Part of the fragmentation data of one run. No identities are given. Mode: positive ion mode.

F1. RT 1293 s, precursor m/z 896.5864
(581.4032,1000); (481.4672,777); (764.6265,718); (699.5266,453)
(298.2287,443); (811.9097,186); (682.5814,157); (700.4802,116)
(695.4931,115); (711.8070,112); (499.3601,111); (399.4098,106)
(837.8023,101); (838.8303,73)

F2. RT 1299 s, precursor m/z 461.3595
(418.2416,1000); (461.3630,430); (176.9925,111); (417.2362,86)
(400.2321,55); (128.9547,41)

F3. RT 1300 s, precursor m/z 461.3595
(418.3314,1000); (443.4088,469); (444.3782,155); (417.2802,137)
(419.3452,91); (374.3417,78); (400.2794,73); (416.4446,73)
(401.3241,72); (403.2517,69); (373.3947,64); (405.2229,55)
(399.4239,53); (307.2690,44)

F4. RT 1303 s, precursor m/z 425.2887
(425.2912,1000); (407.3951,854); (408.3666,588); (365.2961,308)
(385.1700,177); (351.2910,135); (367.3314,119); (295.2776,97)
(293.2442,86); (341.2062,81); (311.1104,80); (296.1037,73)
(303.2191,69); (383.3309,68)

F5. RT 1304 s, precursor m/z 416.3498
(399.3065,1000); (398.2977,760); (361.2809,321); (371.3151,217)
(176.9656,149); (257.0566,125); (384.4143,118); (297.2542,105)
(356.2767,92); (199.1915,89); (381.4541,84); (388.3454,78)
(135.0532,78); (182.9418,77)

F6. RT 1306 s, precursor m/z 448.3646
(171.0695,1000); (403.2119,526); (431.4079,104); (371.1749,97)
(430.4439,67); (341.8211,61); (141.1373,43)

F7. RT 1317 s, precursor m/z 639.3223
(611.4135,1000); (583.3352,234); (369.1811,104); (621.4601,46)

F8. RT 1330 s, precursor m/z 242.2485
(200.2436,1000); (182.0304,162); (197.1657,110); (225.1516,103)
(214.1607,89); (183.0094,80); (206.2049,80); (188.1814,77)
(102.1348,76); (145.0282,59); (187.0599,57); (74.1029,53)
(57.0160,53); (194.9081,51)

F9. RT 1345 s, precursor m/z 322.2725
(304.2694,1000); (305.3120,998); (277.0285,373); (263.1962,202)
(123.1211,195); (287.3122,159); (222.2665,152); (266.1665,148)
(205.0735,144); (245.2071,141); (280.0826,128); (276.2780,128)
(218.1389,117); (262.2336,114)

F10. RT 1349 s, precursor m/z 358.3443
(340.3159,1000); (313.3238,344); (298.2411,244); (341.3445,154)
(316.3505,135); (156.1483,123); (163.1246,115); (214.1905,112)
(302.3318,111); (149.0844,111); (326.3106,104); (330.3476,103)
(256.2188,92); (257.0228,90)

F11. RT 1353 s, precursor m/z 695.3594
(686.7827,1000); (677.5030,853); (635.5530,607); (388.3607,425)
(571.6652,401); (634.5951,372); (639.4073,344); (551.6713,319)
(660.6057,306); (437.4256,262); (651.6470,260); (609.9473,251)
(649.5624,219); (607.6342,215)

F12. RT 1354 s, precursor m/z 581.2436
(337.0252,1000); (525.1831,789); (393.0882,779); (469.1202,448)
(581.2457,372); (147.1177,219); (239.0483,211); (526.1865,187)
(394.0915,104); (338.0286,98); (470.1233,88); (295.1109,59)
(413.0569,58); (227.0482,42)

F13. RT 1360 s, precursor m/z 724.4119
(675.5631,1000); (706.6975,595); (637.5107,439); (716.0322,409)
(663.4780,289); (690.6923,289); (666.6615,246); (674.6576,224)
(705.5696,200); (638.4636,195); (664.6280,192); (327.9485,156)
(671.5856,147); (542.0095,127)

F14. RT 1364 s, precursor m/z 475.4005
(363.3166,1000); (321.2897,283); (460.4356,213); (364.3426,122)
(403.3976,104); (419.3339,64); (461.5090,56); (209.1250,52)
(457.3907,41)

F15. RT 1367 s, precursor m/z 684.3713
(583.2499,1000); (527.1878,418); (582.2451,362); (526.1864,235)
(394.0912,131); (338.0293,120); (395.0921,114); (393.0871,103)
(337.0242,86); (639.3090,80); (471.1258,70); (569.4040,67)
(341.0195,63); (339.0297,58)

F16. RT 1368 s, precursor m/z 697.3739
(581.2434,1000); (637.3066,627); (659.2890,153); (525.1800,107)

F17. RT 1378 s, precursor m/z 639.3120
(583.2501,1000); (527.1874,310); (582.2468,219); (639.3129,153)
(526.1852,142); (394.0901,84); (395.0926,68)

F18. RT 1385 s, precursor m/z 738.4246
(720.6456,1000); (721.6146,848); (640.6864,409); (678.8316,390)
(680.8057,375); (283.1299,363); (675.5847,322); (592.6779,317)
(537.1707,301); (730.5313,294); (336.4111,278); (217.0349,232)
(695.9638,208); (653.6010,197)

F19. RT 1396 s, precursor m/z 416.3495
(283.2638,1000); (297.2793,299); (345.9760,202); (346.9707,111)
(327.9649,91); (344.9771,75); (128.9537,64)

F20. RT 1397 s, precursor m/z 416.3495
(283.2822,1000); (399.2840,480); (297.3480,381); (398.4529,372)
(371.3410,198); (339.1664,196); (356.3257,146); (331.3307,126)
(357.3224,99); (296.1895,90); (380.7743,74); (177.0179,73)
(284.2370,66); (328.0742,65)

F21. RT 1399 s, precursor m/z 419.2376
(297.1533,1000); (221.0875,471); (116.9778,329); (193.0451,177)
(219.0736,71); (401.3112,65)

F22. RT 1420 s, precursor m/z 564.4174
(480.4382,1000); (508.4429,444); (481.4382,235); (547.4285,105)
(509.4298,101); (546.5374,98)

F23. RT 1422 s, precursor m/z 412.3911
(394.4377,1000); (395.4354,799); (367.4265,260); (148.0524,106)
(359.3659,86); (284.2448,79); (301.2054,79); (404.2849,75)
(294.3041,66); (393.0772,66); (389.3105,65); (370.3033,60)
(397.0271,58); (293.2487,56)

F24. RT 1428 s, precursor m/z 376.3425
(131.0076,1000); (112.9787,319); (358.3070,138); (83.0044,109)
(331.2919,57); (111.0896,51); (125.1284,49); (359.4345,49)
(275.3087,47); (95.0406,43); (109.0410,41)

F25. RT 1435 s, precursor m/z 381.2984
(363.3411,1000); (277.2304,173); (112.9884,156); (126.9709,141)
(364.3206,113); (289.2979,94); (345.3542,84); (321.3142,73)
(291.3138,63); (339.4016,57); (335.3746,56); (323.3265,55)
(179.1530,53); (307.2360,43)

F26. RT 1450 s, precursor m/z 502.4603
(390.3317,1000); (363.3257,436); (389.3363,97); (140.0684,69)

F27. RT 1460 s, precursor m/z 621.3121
(565.2823,1000); (566.2844,171)

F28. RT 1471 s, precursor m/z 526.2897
(465.2805,1000); (508.3988,806); (517.8843,183); (509.4922,158)
(184.0403,104); (185.1098,55); (466.2884,45); (518.6097,43)

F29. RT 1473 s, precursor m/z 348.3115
(151.0276,1000); (286.2248,521); (152.1108,491); (330.2938,301)
(340.2687,201); (133.1177,194); (89.1114,141); (331.3418,97)
(180.1749,95); (249.2227,86); (166.1104,84); (108.9170,78)
(288.1986,71); (141.0984,68)

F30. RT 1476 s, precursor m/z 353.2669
(335.3855,1000); (151.0533,692); (109.1170,411); (123.0500,373)
(193.1331,326); (191.1488,257); (165.1129,251); (137.0002,197)
(167.1261,137); (95.1099,122); (179.2303,122); (293.3015,111)
(233.2651,100); (149.1337,95)

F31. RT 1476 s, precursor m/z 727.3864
(669.3328,1000); (613.2702,869); (369.1835,276); (557.2100,128)

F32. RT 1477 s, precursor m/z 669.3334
(613.2700,1000); (369.1833,697); (669.3325,412); (557.2078,353)
(181.0264,100); (301.1570,84); (313.1206,74)

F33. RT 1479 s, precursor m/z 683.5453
(666.4853,1000); (429.1690,594); (625.5143,559); (665.4546,483)
(638.3748,400); (647.4550,366); (623.3268,327); (355.1311,303)
(609.7665,270); (627.4107,259); (427.4459,245); (353.1123,217)
(607.7535,215); (664.7229,166)

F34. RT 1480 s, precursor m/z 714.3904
(369.1832,1000); (613.2699,961); (557.2078,453); (669.3327,300)
(181.0264,257); (313.1205,153); (301.1573,131); (245.0949,74)
(184.0738,74); (501.1482,68); (301.2113,58); (283.1101,56)

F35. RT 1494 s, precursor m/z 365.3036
(347.3820,1000); (348.3585,229); (329.3646,224); (97.0297,223)
(122.9899,180); (305.2401,141); (207.0758,128); (243.2123,123)
(309.3381,117); (319.3951,106); (151.1850,100); (337.3972,92)
(307.3668,92); (281.1452,84)

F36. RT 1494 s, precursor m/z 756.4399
(184.0740,1000); (146.9822,151); (613.2678,151); (726.2722,65)
(108.9333,61); (384.0789,60); (628.9680,56); (633.9661,55)
(661.7004,55); (180.0000,50)

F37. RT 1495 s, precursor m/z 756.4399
(669.5124,1000); (697.6836,425); (184.0277,120); (698.4840,81)
(671.5809,72); (726.9048,71); (738.4566,60); (696.5576,59)
(459.4339,56); (573.4557,55); (546.4238,50)

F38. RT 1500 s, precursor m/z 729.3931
(671.4178,1000); (711.4948,540); (670.5370,489); (669.5699,224)
(644.4924,172); (451.0651,148); (655.6793,127); (473.3245,121)
(184.1183,111); (609.5361,95); (683.4662,93); (286.1448,90)
(546.8788,86); (653.5776,86)

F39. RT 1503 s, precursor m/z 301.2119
(283.3087,1000); (255.1584,244); (217.1141,179); (241.1832,165)
(243.2053,147); (273.1559,137); (203.1472,128); (213.1317,104)
(177.2091,95); (175.2151,92); (227.0792,85); (123.1607,81)
(201.1861,80); (259.2619,79)

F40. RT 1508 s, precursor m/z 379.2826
(361.2805,1000); (334.3407,904); (319.2719,499); (323.2830,199)
(333.3737,127); (343.4224,119); (362.2158,115); (338.3541,101)
(291.1779,72); (336.2326,64); (193.0724,62); (320.1993,58)
(207.1633,53); (137.0856,51)

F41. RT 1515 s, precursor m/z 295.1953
(277.2623,1000); (151.1249,252); (249.2713,223); (137.1030,200)
(165.1087,140); (97.0730,126); (109.0796,101); (211.1658,98)
(193.1880,97); (207.2077,91); (124.9880,86); (278.0447,83)
(235.1755,72); (239.1982,70)

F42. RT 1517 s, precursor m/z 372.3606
(283.2639,1000); (98.0965,867); (315.2325,346); (287.1654,186)
(355.2274,77); (269.2686,50); (195.0381,44)

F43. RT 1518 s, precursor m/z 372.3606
(283.2332,1000); (356.1839,635); (354.4060,521); (98.0266,465)
(355.2900,411); (327.2672,219); (287.1814,214); (269.3232,195)
(284.2798,182); (316.1759,168); (315.1917,150); (314.1786,130)
(312.3000,109); (357.1832,108)

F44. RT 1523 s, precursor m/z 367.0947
(309.1208,1000); (349.3539,930); (340.1353,583); (311.2605,497)
(123.0480,400); (331.4124,171); (137.0690,149); (307.2210,141)
(111.0426,137); (151.1381,121); (125.0958,94); (97.1145,93)
(165.1501,91); (339.3803,78)

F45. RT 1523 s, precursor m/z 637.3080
(581.2429,1000); (525.1815,351); (301.2119,230); (393.0870,156)
(637.3033,115); (337.0244,70); (469.1184,41)

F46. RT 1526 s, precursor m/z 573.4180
(555.4285,1000); (514.3802,495); (556.4037,432); (513.3845,382)
(510.4724,351); (528.3076,349); (335.2032,344); (488.2746,306)
(564.8080,262); (317.1934,253); (295.0242,227); (557.9638,224)
(311.2551,213); (443.2526,204)

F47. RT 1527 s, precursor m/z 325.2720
(307.3122,1000); (308.3284,268); (123.0708,114); (205.2339,89)
(283.2438,79); (281.3332,72); (137.1510,64); (269.3343,64)
(265.3052,63); (267.3079,61); (235.1472,48); (237.2187,47)
(167.1480,46)

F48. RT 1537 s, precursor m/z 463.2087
(224.9795,1000); (463.2104,473); (223.9788,230); (461.1951,206)
(459.1779,56); (222.9771,50)

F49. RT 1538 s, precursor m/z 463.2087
(445.4106,1000); (446.3079,400); (403.4467,285); (390.3089,284)
(405.4281,163); (419.4330,125); (407.3214,119); (389.3069,103)
(304.8385,101); (343.9994,84); (421.3510,81); (350.7512,71)
(418.2739,65); (379.0408,58)

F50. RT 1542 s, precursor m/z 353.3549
(335.3349,1000); (317.3704,270); (295.3192,226); (165.1918,139)
(123.1450,127); (336.4106,123); (95.0456,120); (293.3389,110)
(109.0430,94); (193.2369,87); (111.0706,78); (291.3026,65)
(225.2441,65); (137.1227,48)

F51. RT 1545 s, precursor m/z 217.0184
(157.1014,1000); (199.1476,527); (173.1213,388); (175.1342,333)
(155.1064,250); (129.1357,179); (157.9608,90); (200.0159,86)
(161.0939,59); (59.0653,58)

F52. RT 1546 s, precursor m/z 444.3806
(325.3301,1000); (324.3271,254); (164.9209,231); (301.2121,223)
(107.9668,111); (120.0914,69); (106.8520,68); (122.8779,66)
(304.0817,57); (266.1290,55); (194.7718,53); (165.1881,50)

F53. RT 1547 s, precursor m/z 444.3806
(426.3646,1000); (399.2831,562); (427.4082,483); (429.1442,223)
(384.1569,211); (318.2481,196); (386.1905,182); (359.2908,172)
(388.1510,170); (323.3153,124); (381.3050,115); (428.2180,115)
(385.2676,103); (165.9995,100)

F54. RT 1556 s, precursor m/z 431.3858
(244.1619,1000); (173.0746,345); (228.1456,249); (272.1179,190)
(209.1043,183); (163.0840,139); (321.0106,91); (191.1618,88)
(226.1732,85); (198.2554,81); (413.3346,78); (95.0145,64)
(386.4319,63); (181.1197,59)

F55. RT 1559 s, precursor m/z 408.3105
(250.1864,1000); (221.1591,825); (266.1505,643); (362.3491,640)
(249.1519,364); (363.3000,296); (220.1360,156); (222.1486,147)
(294.1887,123); (390.3824,112); (406.3928,93); (248.1915,82)
(334.3278,75); (391.3295,61)

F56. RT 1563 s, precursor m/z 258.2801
(241.1994,1000); (213.1686,306); (132.0253,239); (90.0797,205)
(159.1645,193); (163.1359,169); (188.0645,169); (223.2537,167)
(160.9690,158); (152.0699,156); (206.0615,152); (178.1591,145)
(221.2481,140); (196.0738,137)

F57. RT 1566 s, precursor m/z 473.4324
(455.4151,1000); (417.2503,495); (456.5067,335); (411.3708,212)
(415.4292,203); (389.2180,177); (410.4538,174); (465.4271,165)
(413.3454,142); (244.2405,140); (385.3463,112); (393.4641,98)
(239.1897,96); (431.4899,95)

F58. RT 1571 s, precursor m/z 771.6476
(712.6995,1000); (754.8051,876); (753.7821,731); (184.0691,655)
(727.4362,560); (762.6252,311); (648.4288,258); (711.4996,232)
(674.0304,230); (625.3829,210); (442.1513,202); (265.1637,179)
(513.5214,170); (481.4713,166)

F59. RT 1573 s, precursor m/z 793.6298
(408.3788,1000); (608.6696,812); (775.6878,482); (735.7371,407)
(606.8126,294); (184.0544,277); (776.5175,244); (709.6357,215)
(610.6255,183); (670.0616,177); (382.7193,176); (518.6052,167)
(682.9539,150); (511.3322,149)

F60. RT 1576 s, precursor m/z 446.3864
(430.0843,1000); (429.3367,683); (428.3641,574); (411.3826,205)
(401.2961,141); (341.8722,129); (307.1969,124); (431.2085,119)
(292.3057,117); (437.3945,110); (361.2400,104); (173.1383,92)
(358.2712,88); (386.4681,86)

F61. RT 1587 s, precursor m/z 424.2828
(237.1392,1000); (407.3812,833); (406.3889,440); (266.1645,268)
(378.3003,179); (265.1366,161); (310.1685,84); (282.1632,81)
(364.3262,75); (379.3688,50)

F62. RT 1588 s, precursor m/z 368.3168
(350.3800,1000); (340.4124,663); (228.1702,335); (336.3790,140)
(351.3899,80); (326.3353,71); (333.4005,62); (341.4126,46)

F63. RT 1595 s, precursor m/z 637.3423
(353.1885,1000); (165.0315,567); (581.2874,312); (297.1257,278)
(525.2252,213); (241.0630,198); (393.0869,104); (637.3477,100)
(337.0242,90); (229.0994,76); (239.0839,65); (525.1622,63)
(147.1171,53); (581.2063,48)

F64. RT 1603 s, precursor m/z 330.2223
(270.2719,1000); (255.1317,89); (253.0777,82); (273.3219,77)
(271.0512,74); (274.2159,72); (268.3030,70); (212.9717,65)
(249.3130,60); (148.0172,51); (203.2351,49); (125.1226,49)
(254.0785,48); (260.2914,46)

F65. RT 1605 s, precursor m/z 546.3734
(529.3981,1000); (487.3715,553); (528.4545,345); (461.4303,154)
(488.4404,127); (486.2303,125); (511.4206,107); (501.4865,91)
(537.4343,82); (455.3690,72); (464.2993,68); (403.3547,65)
(489.3685,64); (406.2643,53)

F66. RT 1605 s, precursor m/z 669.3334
(613.2699,1000); (369.1832,839); (557.2073,437); (669.3318,381)
(181.0264,162); (301.1566,144); (313.1203,109); (501.1453,67)
(245.0940,43)

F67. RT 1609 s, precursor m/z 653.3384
(597.3202,1000); (598.3478,118); (367.1833,67); (447.2039,64)
(621.4410,64)

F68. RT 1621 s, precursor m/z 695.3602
(637.5706,1000); (639.4726,737); (594.5872,735); (677.5797,353)
(611.0597,329); (595.6132,322); (635.6888,300); (631.6725,207)
(596.7551,206); (660.7158,149); (571.6141,146); (678.4341,140)
(546.5618,134); (663.6091,132)

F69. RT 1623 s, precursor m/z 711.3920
(653.4667,1000); (693.9165,172); (637.4783,127); (626.3893,104)
(652.4618,93); (651.3526,80); (650.6969,77); (533.5496,69)
(607.3307,67); (694.8167,66); (379.0588,61); (564.7582,55)
(678.8552,54); (449.4761,54)

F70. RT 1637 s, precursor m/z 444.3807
(429.1636,1000); (427.4749,917); (388.3669,561); (426.4493,536)
(399.6977,289); (381.3944,229); (384.4028,220); (341.1843,211)
(223.1248,197); (360.2518,186); (325.3870,175); (224.1986,174)
(401.3752,170); (408.3659,157)

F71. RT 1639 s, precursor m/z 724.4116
(706.4401,1000); (664.5157,952); (639.2517,861); (599.7841,670)
(364.3846,588); (574.9705,584); (295.1006,515); (651.4585,496)
(648.8400,480); (465.4166,474); (418.1965,441); (183.9899,420)
(707.5085,417); (675.0214,415)

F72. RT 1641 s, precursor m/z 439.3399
(421.4319,1000); (383.3437,411); (365.4142,200); (381.2955,155)
(422.5007,155); (379.3842,148); (430.9598,140); (355.3269,118)
(393.3511,109); (313.2220,101); (197.1224,100); (179.0566,95)
(253.3052,86); (327.2652,86)

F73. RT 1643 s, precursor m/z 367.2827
(349.3601,1000); (309.0405,390); (331.3703,226); (151.1446,155)
(165.0765,143); (109.0314,127); (340.1328,123); (123.0702,118)
(307.2726,100); (207.1010,92); (179.1364,83); (95.0891,76)
(193.1906,75); (111.1096,73)

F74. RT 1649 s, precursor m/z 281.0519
(263.1683,1000); (224.8508,368); (264.2246,308); (109.0698,263)
(123.1183,219); (121.0565,192); (137.0500,182); (165.0908,123)
(246.2470,112); (151.1060,93); (203.0488,89); (221.0721,79)
(111.0845,74); (167.0229,74)

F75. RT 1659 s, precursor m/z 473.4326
(455.4449,1000); (417.3510,517); (456.4727,304); (237.1664,202)
(413.1599,171); (415.3900,156); (244.2155,135); (224.8105,130)
(347.3155,125); (342.2515,112); (464.7731,106); (410.4079,105)
(287.3290,99); (389.1721,98)

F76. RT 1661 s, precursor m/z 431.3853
(312.2989,1000); (313.3017,729); (311.2954,578); (98.9842,297)
(133.0861,99); (166.0497,72); (176.1573,54); (164.2112,50)
(199.8651,47); (108.9454,45); (256.8954,45); (144.9739,44)
(361.1689,42); (358.7248,42)

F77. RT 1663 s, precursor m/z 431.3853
(245.1496,1000); (244.1093,943); (229.1305,723); (228.1271,657)
(312.3666,255); (174.0748,230); (227.1414,210); (173.0545,199)
(198.1001,160); (415.3620,159); (209.0990,140); (163.1263,133)
(210.1478,116); (199.2115,114)

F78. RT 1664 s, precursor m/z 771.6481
(712.7137,1000); (728.5838,344); (659.6174,313); (184.1487,304)
(753.7049,294); (687.3804,287); (754.5363,271); (755.4738,195)
(735.3165,182); (727.3066,180); (697.6255,170); (599.8318,161)
(350.2441,156); (630.7225,156)

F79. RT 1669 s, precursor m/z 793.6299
(408.3649,1000); (184.0941,198); (735.5209,190); (775.2819,187)
(707.9359,186); (362.3747,122); (757.4597,120); (608.6389,117)
(405.7477,113); (221.1432,104); (540.2708,96); (611.5276,86)
(266.1185,76); (733.4565,76)

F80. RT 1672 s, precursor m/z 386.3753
(369.3990,1000); (368.3861,676); (297.2974,185); (326.3057,183)
(341.3233,163); (330.3364,153); (328.3448,129); (217.1106,112)
(312.3001,106); (324.9991,102); (351.4061,89); (301.2125,78)
(173.0990,74); (298.3703,68)

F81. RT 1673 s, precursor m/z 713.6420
(328.3182,1000); (695.5046,252); (655.5364,209); (670.2243,193)
(653.6955,144); (654.6591,141); (651.6129,110); (544.9230,102)
(327.2884,99); (351.4262,93); (244.2388,82); (555.7979,77)
(669.2739,77); (696.3419,77)

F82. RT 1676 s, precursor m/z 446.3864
(430.2650,1000); (226.2576,854); (429.3874,657); (428.3453,381)
(307.2560,210); (390.0788,170); (401.3649,168); (383.4286,117)
(385.9424,110); (437.3929,109); (342.1002,103); (410.4473,101)
(329.3546,97); (405.4868,93)

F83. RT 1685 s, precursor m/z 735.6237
(184.0038,1000); (185.1219,346); (651.3016,287); (677.4722,268)
(718.6814,224); (494.1762,197); (550.7345,177); (717.3436,151)
(593.5048,150); (703.2755,149); (577.4750,145); (407.9814,141)
(700.1692,139); (675.4468,124)

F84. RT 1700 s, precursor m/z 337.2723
(319.2794,1000); (307.2704,545); (291.2414,165); (151.1326,110)
(193.2078,92); (306.3138,82); (277.1449,81); (328.7324,81)
(197.0824,78); (179.1511,72); (165.0737,72); (249.1550,71)
(245.2518,65); (127.1284,64)

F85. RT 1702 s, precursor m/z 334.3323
(317.3508,1000); (299.3395,230); (278.2550,124); (238.2296,105)
(224.1983,99); (316.6935,96); (252.2805,83); (236.0157,77)
(264.1818,65); (226.2168,45); (233.2940,44); (250.2348,41)

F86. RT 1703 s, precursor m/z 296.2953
(278.2075,1000); (265.2816,886); (212.1402,760); (247.2189,739)
(240.2875,703); (170.1501,607); (142.0823,527); (226.2702,497)
(279.3394,454); (238.2728,334); (184.1977,308); (198.1584,305)
(97.0959,274); (125.0588,237)

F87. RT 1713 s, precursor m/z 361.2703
(305.1706,1000); (343.2751,373); (319.2584,149); (136.9993,121)
(307.0456,116); (306.1234,103); (259.1614,97); (344.2995,87)
(301.0570,84); (115.0614,76); (359.3315,75); (245.1407,72)
(263.1389,69); (333.3858,59)

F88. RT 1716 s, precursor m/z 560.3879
(542.5402,1000); (543.4744,839); (497.2343,398); (525.3682,289)
(532.4790,263); (475.2702,226); (501.7566,213); (524.3409,211)
(503.5251,205); (415.4422,180); (476.1959,174); (483.4408,167)
(314.0623,167); (535.4461,149)

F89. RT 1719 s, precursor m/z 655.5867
(638.6036,1000); (610.5371,218); (595.6777,200); (637.5059,188)
(599.3208,178); (573.4194,120); (570.5917,109); (597.5684,106)
(391.4119,105); (444.4812,104); (594.4046,99); (598.5183,92)
(558.2883,85); (593.4066,83)

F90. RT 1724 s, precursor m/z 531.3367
(513.4793,1000); (514.5943,401); (522.5716,242); (473.4248,224)
(471.4847,194); (486.7103,173); (475.3721,168); (265.1125,129)
(495.5107,126); (374.4332,115); (447.2188,109); (478.3667,102)
(337.3841,89); (472.4489,88)

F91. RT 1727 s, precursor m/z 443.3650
(426.3840,1000); (425.4238,565); (427.4013,542); (387.3599,271)
(317.3046,143); (223.1030,142); (383.2960,130); (435.2518,77)
(318.3329,68); (385.2982,67); (400.4132,63); (327.1090,55)
(293.3484,53); (255.2443,52)

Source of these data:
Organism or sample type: Homo sapiens
Instrument: LTQ Orbitrap Velos
Preparation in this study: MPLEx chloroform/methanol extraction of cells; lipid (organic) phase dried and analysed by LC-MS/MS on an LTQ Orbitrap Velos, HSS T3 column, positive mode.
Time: 48 h
Material: primary lung fibroblasts
Treatment: mock infection (no virus)
Method: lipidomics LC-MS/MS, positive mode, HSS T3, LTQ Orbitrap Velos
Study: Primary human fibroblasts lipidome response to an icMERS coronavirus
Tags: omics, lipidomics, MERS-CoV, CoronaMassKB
